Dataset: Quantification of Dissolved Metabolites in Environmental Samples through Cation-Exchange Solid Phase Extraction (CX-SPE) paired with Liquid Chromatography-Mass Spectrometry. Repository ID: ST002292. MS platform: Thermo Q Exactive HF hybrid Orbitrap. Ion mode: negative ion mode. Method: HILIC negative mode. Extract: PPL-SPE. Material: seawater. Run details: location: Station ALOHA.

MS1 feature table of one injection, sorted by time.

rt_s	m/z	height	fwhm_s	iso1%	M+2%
472	288.910	1.0e5	11	-	-
472	313.932	7.5e4	11	-	-
472	134.972	5.7e4	29	-	-
472	146.965	5.7e4	64	-	-
472	234.922	5.4e4	16	-	-
472	167.836	4.9e4	8	-	-
472	99.044	3.8e4	15	-	-
472	259.083	3.8e4	13	-	-
473	173.957	2.3e5	64	18	-
473	286.913	2.2e5	28	-	-
473	272.019	1.3e5	188	-	-
473	168.058	1.2e5	187	-	-
473	61.018	1.1e5	8	-	-
473	156.944	7.5e4	38	-	-
473	281.104	4.1e4	23	-	-
473	366.036	3.8e4	10	-	-
474	79.029	5.2e4	39	-	-
474	471.944	5.0e4	21	-	-
474	115.003	4.7e4	85	-	-
474	100.960	4.4e4	7	-	-
474	148.113	4.3e4	17	-	-
475	160.062	2.6e5	4	-	-
475	98.035	1.0e5	6	-	-
475	133.059	9.9e4	5	-	-
475	115.050	8.1e4	6	-	-
475	126.030	8.0e4	4	-	-
475	94.004	7.2e4	5	-	-
475	138.030	6.7e4	8	-	-
475	135.030	6.6e4	16	-	-
475	116.034	4.2e4	15	-	-
475	124.040	3.8e4	9	-	-
477	162.960	6.1e4	68	-	-
477	221.155	4.5e4	8	-	-
478	155.946	1.2e5	44	-	-
478	310.903	5.0e4	35	-	-
478	292.892	4.7e4	21	-	-
479	197.020	6.8e4	12	-	-
479	312.012	6.3e4	26	-	-
480	167.053	1.4e5	65	-	-
480	116.934	1.4e5	80	-	-
